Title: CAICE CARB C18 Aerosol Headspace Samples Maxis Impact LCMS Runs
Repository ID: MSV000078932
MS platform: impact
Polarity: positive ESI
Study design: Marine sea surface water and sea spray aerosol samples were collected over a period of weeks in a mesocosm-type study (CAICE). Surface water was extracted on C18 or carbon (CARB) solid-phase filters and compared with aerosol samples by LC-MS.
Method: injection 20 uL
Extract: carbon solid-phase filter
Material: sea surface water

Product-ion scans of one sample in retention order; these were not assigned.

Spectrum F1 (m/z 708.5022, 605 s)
495.2644 100
663.4556 98
607.3932 86
551.3279 79
496.2676 47
608.3951 42
664.4543 32
552.3322 27
665.4630 17
439.2038 15
609.3995 13
497.2796 7
383.1414 6
440.2140 5
608.4672 5
610.4115 4
664.5364 4
666.4562 4
495.4815 4

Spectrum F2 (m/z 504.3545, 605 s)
347.1790 100
291.1172 55
348.1836 40
403.2421 36
235.0553 26
404.2388 17
459.3058 16
501.3791 15
175.0461 8
348.1373 6
236.0506 6
198.0700 6
401.2250 6
337.1613 6
137.1395 6
292.1231 6
129.9907 6
269.0044 6
298.9940 6
103.0755 5
337.2964 5
177.0196 5
266.9028 5
352.4171 5
504.3470 5
344.1971 5
357.1101 5
386.2203 5

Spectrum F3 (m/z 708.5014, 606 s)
495.2676 100
551.3300 84
607.3897 73
663.4551 64
552.3312 46
664.4570 42
496.2715 35
608.3933 34
553.3336 10
439.2037 10
609.4014 9
665.4598 7
413.2701 6
440.2184 5
609.5060 5
363.1592 5
519.2579 5
551.4136 4

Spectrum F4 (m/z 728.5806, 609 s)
685.4380 100
686.4377 93
687.4473 25
133.0860 9
711.5591 9
726.4003 8
127.1429 7
221.1390 7
635.9440 7
147.1189 7
186.9878 7
542.0200 7
135.1027 7
371.2219 7
513.2527 7
588.5556 7
401.1341 7
688.4607 7
712.5576 7
222.1435 6
248.1522 6
433.0897 6
503.2496 6
703.4251 6
177.1108 6
345.1686 6
567.4497 6
227.1946 6

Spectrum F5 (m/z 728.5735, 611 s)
685.4357 100
686.4407 58
687.4427 13
133.0874 9
565.4072 9
685.5258 7
688.4379 6
519.2830 6
649.4595 5
201.1016 4
147.1141 4
645.4734 4

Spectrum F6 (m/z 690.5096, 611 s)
687.4506 100
686.4407 31
413.2843 23
663.4686 22
688.4398 19
175.1465 18
688.4905 18
505.2771 18
586.2570 17
270.0017 17
369.7987 17
507.3040 17
184.8953 16
293.9922 16
506.6861 16
145.9635 16
428.9780 15
129.9885 15
161.1100 15
444.8006 15
521.4194 15
576.1569 15
302.9168 14
342.0136 14
367.2068 14
479.1839 14
623.1270 14
283.2637 14

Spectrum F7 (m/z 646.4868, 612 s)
646.4955 100
644.4868 17
184.8971 15
592.1159 13
222.1572 11
570.5038 11
284.8212 11
296.0718 11
566.2845 11
293.0685 10
397.0025 10
590.7038 10
255.2469 9
424.9098 9
444.2508 9
586.5297 9
587.0027 9
643.5482 9
561.2515 9
643.4657 9
291.1517 9
610.4197 9
135.1188 8
643.6687 8
560.3521 8
566.4098 8
177.1070 8
338.0530 8

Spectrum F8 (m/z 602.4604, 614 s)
519.2655 100
520.2676 43
602.4695 36
600.4828 14
521.2702 12
598.7980 11
282.3033 10
556.9027 9
129.9861 9
318.1231 9
107.9698 9
165.1762 9
535.7835 9
389.4202 8
444.0667 8
525.8876 8
196.9971 8
281.2919 8
500.4431 8
245.0763 8
353.2207 8
458.2068 8
520.0792 8
586.5552 8
599.5406 8
600.3676 8
282.1797 7
328.2322 7

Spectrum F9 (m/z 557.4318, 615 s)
557.4383 100
281.0536 5
371.1687 4
187.1410 4
356.0759 4
177.1097 4
555.3737 3
184.8849 3
104.9964 3
306.9061 3
325.0981 3
361.3315 3
129.9959 3
282.2831 3
497.3161 3
185.7824 3
311.1323 3
333.0193 3
204.9491 2
245.8800 2
470.2800 2
303.8265 2
555.4768 2
337.8959 2
499.3314 2
271.2609 2
281.9191 2
520.2889 2

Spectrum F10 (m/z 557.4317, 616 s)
299.0592 100
225.1129 89
161.1071 87
228.9810 83
555.2402 80
301.0812 77
133.1082 73
373.1014 73
486.4753 69
519.2665 69
554.3813 69
322.9160 67
187.0011 66
299.3378 64
307.8121 64
434.1696 64
537.8835 64
104.9922 63
287.0079 60
329.2159 60
364.7523 60
371.2523 59
419.8571 59
493.7875 59
554.5345 59
129.9882 57
474.3778 57
477.8691 57

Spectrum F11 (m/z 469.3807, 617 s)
469.3864 100
385.1808 7
257.2239 6
224.8926 6
402.7487 6
386.2054 6
466.3000 5
255.2295 5
315.1580 5
466.3902 5
309.2133 5
326.1713 5
302.8648 5
145.1046 4
284.1842 4
368.3660 4
302.9710 4
360.2930 4
247.1446 4
267.1762 4
387.1869 4
283.1259 4
301.8552 4
329.7688 4
186.8900 4
386.3148 4
236.1715 4
273.0654 4

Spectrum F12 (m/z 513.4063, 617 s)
513.4100 100
186.9993 20
224.8858 10
184.8873 9
269.0022 9
123.1146 7
182.8967 7
301.2772 7
289.1908 6
348.8803 6
451.3711 6
510.3543 6
185.9858 6
200.0117 6
474.3340 6
511.3817 6
165.0920 6
429.2497 6
329.9169 6
133.0764 6
275.7235 6
348.7949 6
388.1187 5
164.9157 5
244.9598 5
432.9665 5
319.2343 5
444.2764 5

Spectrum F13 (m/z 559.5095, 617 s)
557.4388 100
557.5022 41
224.8926 29
107.9677 27
229.9846 26
129.9893 25
462.8583 25
463.1749 23
124.1162 22
151.1475 21
203.0576 21
496.3901 21
141.9907 20
226.8770 20
517.8519 20
520.2999 20
556.4781 20
173.1128 20
302.2941 19
212.9745 18
246.1235 18
132.9846 17
478.2049 17
543.4145 17
375.1330 17
403.2397 17
472.3309 17
454.1594 16

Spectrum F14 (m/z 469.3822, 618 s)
469.3882 100
387.2537 12
189.9445 11
133.0948 11
347.9935 11
171.1458 10
304.9902 10
177.1150 10
266.9002 10
284.8117 10
301.9695 10
283.1797 9
185.8911 9
198.9951 9
158.9693 8
257.2528 8
258.0316 8
271.9922 8
245.1140 8
270.0444 8
430.3467 8
467.5471 8
267.2707 8
357.0772 8
460.0864 8
311.1082 7
418.3409 7
466.5280 7

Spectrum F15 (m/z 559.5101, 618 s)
557.4428 100
184.8905 58
197.1592 30
125.1308 29
515.3575 28
371.1692 26
165.1637 26
197.9782 26
480.3036 24
401.3137 24
519.2770 24
557.5333 24
323.9202 23
236.9808 22
281.1355 22
375.1294 22
171.0964 21
476.3330 21
477.3708 21
219.1212 20
228.9968 20
436.3157 20
478.4793 20
399.2847 20
457.1481 20
472.3357 20
129.9795 19
203.1003 19

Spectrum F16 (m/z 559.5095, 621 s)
559.5164 100
557.4279 33
403.2359 14
133.0833 12
292.8920 11
186.9037 11
315.1052 11
364.1458 10
223.0625 10
110.0586 10
175.1228 10
214.2243 10
285.1775 10
171.1406 9
225.0717 9
371.1655 9
102.1290 9
282.8083 9
420.8621 9
250.0700 9
415.2798 9
282.2835 9
409.1990 9
552.5803 9
207.0356 8
380.8393 8
390.7166 8
284.2883 8

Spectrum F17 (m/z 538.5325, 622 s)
282.2822 100
536.6099 46
283.2860 19
299.3033 19
497.2857 19
263.9036 19
348.1418 16
298.3417 16
303.2112 15
195.0178 14
293.9984 14
413.3289 14
289.2585 14
164.9260 13
190.0459 13
107.0811 13
493.4751 13
320.9991 12
389.2989 12
385.1707 12
140.9525 12
184.8919 11
199.1774 11
335.8489 11
536.3917 11
157.0919 11
151.1479 11
186.9911 11

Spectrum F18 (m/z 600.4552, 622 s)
519.2615 100
520.2676 49
199.1241 19
184.8925 17
441.2932 17
429.3447 17
104.9986 16
268.9931 16
309.2939 16
273.2134 15
360.3045 15
583.0357 15
331.2838 14
261.1521 14
518.1328 14
213.2329 14
486.3318 14
510.6193 13
517.4314 13
519.3172 12
128.9545 12
177.1084 12
476.9449 12
478.8751 12
583.4391 12
162.9988 12
284.9659 11
519.3828 11

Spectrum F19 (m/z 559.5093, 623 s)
557.4396 100
520.2554 31
479.7329 21
127.1498 19
331.2333 17
519.2569 17
104.9935 17
350.1819 16
169.1564 15
223.1398 15
557.5138 15
179.1004 15
129.9875 15
282.2759 15
358.8944 15
540.4339 15
498.8792 14
186.8793 14
224.1390 14
306.2730 14
314.9784 14
396.2271 14
397.2173 14
451.1941 14
498.4523 13
556.1810 12
133.0834 12
394.3413 12

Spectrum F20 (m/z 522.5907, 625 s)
519.2636 100
357.1510 56
520.2698 52
129.9907 38
441.2553 34
520.3427 34
304.8891 34
227.2022 33
298.3460 33
104.9944 32
359.1621 31
343.2281 29
470.2846 29
443.3128 28
307.1139 27
328.0125 27
363.1900 27
281.2919 27
299.3452 26
314.9885 26
470.1293 26
388.2675 26
270.3219 25
359.2407 25
187.0123 24
310.9676 24
384.7841 24
457.3176 24

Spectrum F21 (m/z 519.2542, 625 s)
517.3749 100
224.8866 68
129.9952 60
184.8881 54
363.1715 47
516.4635 46
143.1113 45
251.0141 45
517.4372 42
186.9946 41
270.3219 41
504.2404 41
367.2028 39
144.9346 37
307.1223 37
185.8838 36
291.1723 36
298.3518 36
351.1757 36
418.3933 36
441.2219 36
516.3550 36
104.9918 35
158.1128 35
371.1688 35
517.4944 33
171.1352 32
293.9920 31

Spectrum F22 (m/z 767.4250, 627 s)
685.4375 100
686.4355 62
687.4365 12
108.0845 11
685.5389 7
102.1317 7
115.0689 7
454.2905 7
620.3944 6
496.3190 6
103.1281 6
191.0063 5
184.8926 5
211.9946 5
219.0179 5
704.4659 5
507.4290 5
534.4954 5
453.9642 5
513.3364 5
601.0242 5
355.0804 4
371.1571 4
688.4504 4
292.2522 4
589.5447 4
637.4038 4
655.2387 4

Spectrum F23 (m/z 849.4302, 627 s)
685.4384 100
686.4382 47
687.4462 26
186.9944 16
188.1425 10
685.5289 7
670.1450 7
187.0231 7
207.0411 5
704.4324 5
189.0054 5
536.9623 5
186.1349 5
291.2129 5
684.1678 5
523.8920 5
647.6967 5
356.0816 5
485.0867 5
660.4256 5
684.7869 5
703.1576 5
677.6196 4
685.2345 4
687.6780 4
570.3853 4
642.4492 4
186.1539 4

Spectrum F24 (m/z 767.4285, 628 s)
685.4360 100
686.4399 54
687.4438 18
269.0060 8
227.2067 5
656.0081 4

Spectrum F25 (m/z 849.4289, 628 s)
685.4348 100
686.4402 45
687.4466 13
186.9979 10
184.1329 8
104.9909 8
688.4435 7
686.5446 5
705.2214 5
768.4581 4
184.1794 4
603.5178 4
433.2389 4

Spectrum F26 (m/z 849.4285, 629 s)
685.4376 100
686.4425 45
687.4440 14
686.5481 5

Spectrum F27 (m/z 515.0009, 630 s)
186.9983 100
104.9934 40
269.0031 30
184.8930 20
513.4214 13
270.0039 12
185.8925 11
266.8966 10
184.9805 8
187.9992 7
79.9890 7
107.9703 7
373.9379 7
266.9890 6
173.0953 6
421.3658 6
513.3572 6
129.9913 6
224.9980 6
105.9937 6
188.0344 6
245.9125 6
291.1670 6
430.9962 6
348.9006 6
189.0083 6
433.2201 5
352.0015 5

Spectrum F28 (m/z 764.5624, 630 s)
685.4398 100
686.4424 41
102.1276 19
687.4439 8
268.9970 4
103.1312 4
186.9979 4

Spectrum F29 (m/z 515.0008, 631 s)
186.9998 100
104.9930 51
269.0023 38
184.8935 18
266.8905 12
187.9993 8
106.9995 7
270.0138 7
106.0042 5
430.3289 5
105.0339 5
233.0935 5
257.7523 5
266.9312 4
228.9742 4
247.9098 4
307.8979 4
202.9317 4
369.7776 4
207.8820 4
296.1770 4

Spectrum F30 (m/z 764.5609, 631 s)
685.4417 100
686.4461 43
102.1278 20
687.4462 7
269.0012 6
186.9989 6

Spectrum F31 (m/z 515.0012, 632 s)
186.9992 100
269.0031 66
104.9931 41
270.0066 9
188.0033 8
184.8935 7
266.8985 7
513.4320 6

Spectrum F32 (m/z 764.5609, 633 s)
685.4443 100
686.4470 38
102.1281 18
269.0038 15
186.9985 13
687.4488 11
433.0082 6

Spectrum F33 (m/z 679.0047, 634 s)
269.0040 100
186.9996 70
551.3357 56
607.3968 53
495.2725 44
663.4631 33
608.4046 19
270.0080 18
496.2735 17
552.3403 16
433.0108 10
664.4648 10
439.2105 10
266.8957 8
104.9929 8
351.0074 7
434.0135 6
609.4031 5
348.9064 5
440.2201 5

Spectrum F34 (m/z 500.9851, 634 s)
186.9984 100
269.0038 53
104.9933 47
172.9821 26
254.9890 14
184.8877 9
103.1051 8
188.0047 8
175.0387 6
189.0023 6
244.9517 6
128.9537 6
173.9859 6
270.0133 6
496.8968 6
211.9973 5
256.9942 5
174.0056 5
173.0096 5
162.9394 5
176.9982 5
266.8933 5
255.9815 5
270.9991 5
255.0560 4
453.1870 4
186.8895 4

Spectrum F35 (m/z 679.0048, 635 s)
269.0035 100
186.9988 51
495.2719 13
551.3347 13
433.0098 12
663.4606 11
104.9938 10
607.3948 10
351.0066 7
270.0078 6
266.8978 4
608.3978 4
439.2094 4

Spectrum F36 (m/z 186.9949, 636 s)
104.9923 100
159.0965 11
170.0996 8
144.1152 7
129.0679 7
173.1125 6
81.9571 5
174.1164 5
158.1010 5
172.1181 4
123.0313 4

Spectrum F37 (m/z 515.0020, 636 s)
186.9981 100
269.0023 43
104.9924 39
188.0001 7
270.0030 5

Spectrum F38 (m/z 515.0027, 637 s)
186.9980 100
269.0018 56
104.9928 51
188.0017 6

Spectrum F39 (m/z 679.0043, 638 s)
269.0017 100
186.9979 49
433.0079 12
104.9929 8
270.0045 8
351.0059 5
551.3331 4

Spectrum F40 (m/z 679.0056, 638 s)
269.0018 100
186.9977 54
104.9928 12
270.0038 10
433.0082 8
351.0038 7

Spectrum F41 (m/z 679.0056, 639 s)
269.0013 100
186.9979 76
104.9925 12
433.0069 9
270.0054 6
351.0046 5
188.0011 5

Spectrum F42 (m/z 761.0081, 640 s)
269.0015 100
186.9971 44
433.0067 15
351.0034 9
104.9908 9
270.0022 6
515.0083 6

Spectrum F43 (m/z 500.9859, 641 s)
186.9964 100
104.9926 66
269.0016 40
254.9849 23
172.9839 22
188.0029 9
338.9100 6
85.8699 6
214.9732 5
53.0417 5
391.1141 5
102.9507 5
270.0076 5
185.0788 5
242.9366 4
185.8858 4
228.9819 4
344.9956 4
326.9480 4
257.0171 4
290.0068 4
379.8781 4
104.8541 4
217.1449 4
255.9879 4
341.0329 4

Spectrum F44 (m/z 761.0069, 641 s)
269.0016 100
186.9973 30
433.0073 20
270.0017 10
515.0179 9
351.0070 8
104.9917 5
434.0101 4

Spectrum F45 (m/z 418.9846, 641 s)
186.9967 100
104.9918 95
172.9807 38
254.9873 26
269.0015 22
255.9831 12
107.0031 10
352.6765 10
161.0573 9
189.9200 9
172.8019 8
184.8895 8
105.9963 8
117.9907 8
271.0160 7
105.0211 7
352.1497 7
416.0789 7
102.8539 7
175.0125 7
378.0509 7
285.0670 6
254.9301 6
275.0509 6
187.0290 6
338.9613 6
204.8642 5
337.9809 5

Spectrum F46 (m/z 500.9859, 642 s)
186.9971 100
104.9926 83
269.0010 35
172.9821 21
254.9839 18
188.0008 14
337.9623 8
274.9748 6
185.9887 5
262.9824 5
213.0849 5
255.9959 5
96.0428 5
330.9619 5
105.9977 4
175.0345 4
180.9841 4
162.9655 4
90.9780 4
244.9303 4

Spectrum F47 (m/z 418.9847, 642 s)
186.9982 100
104.9931 85
254.9833 39
172.9814 33
269.0006 20
338.9741 19
256.9659 17
87.0384 12
417.3816 11
232.9345 11
301.0303 10
257.9677 10
357.9833 10
105.0183 9
239.0715 9
293.0010 9
164.8903 9
214.9526 9
239.9732 8
256.1413 8
257.1667 8
345.8749 8
266.9684 8
279.2316 8
356.9757 8
102.9688 8
256.7650 7
180.9841 7

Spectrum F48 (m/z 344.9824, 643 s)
262.9860 100
104.9921 86
180.9819 27
198.9931 14
182.9797 10
278.9954 9
195.1954 8
328.2070 8
216.1522 8
223.9035 8
280.0060 8
102.9704 8
305.0176 7
278.9650 7
60.0259 7
105.9973 7
220.9468 7
306.9341 7
262.1007 7
297.9741 7
311.2692 7
145.0758 6
221.9085 6
263.9908 6
294.0977 6
162.9501 6
263.3158 5
105.0290 5

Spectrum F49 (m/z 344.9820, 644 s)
262.9828 100
104.9911 92
180.9793 20
262.8976 15
243.9289 13
198.9926 12
273.9399 11
286.7441 11
98.9862 11
102.9686 11
74.0505 11
195.0981 10
236.9697 10
105.9952 10
207.9434 10
263.9855 10
200.0060 10
296.9794 10
233.9276 9
182.9877 9
199.0145 9
274.9843 9
260.9504 9
218.8649 8
235.8903 8
328.2069 8
185.8854 8
86.0780 8

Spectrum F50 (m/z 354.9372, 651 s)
272.9365 100
290.9494 63
98.9735 53
274.9726 30
256.9665 24
250.8887 22
308.9598 20
274.9334 19
156.8497 17
274.8839 15
238.9384 15
292.9540 14
192.8820 14
291.9459 14
234.9562 14
310.9559 13
289.9208 13
173.9663 12
214.8786 12
236.9049 12
242.8922 12
275.9374 12
273.9459 11
295.1966 11
116.9869 11
202.8956 11
244.8827 11
212.8974 11

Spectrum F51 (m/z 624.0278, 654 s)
622.0281 100
540.0060 11
393.9706 6
477.9919 5
558.0112 5

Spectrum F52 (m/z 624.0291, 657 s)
622.0289 100
540.0052 12
477.9902 4
558.0173 4

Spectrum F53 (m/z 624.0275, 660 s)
622.0289 100
540.0069 15
558.0151 6
477.9897 6
393.9710 4
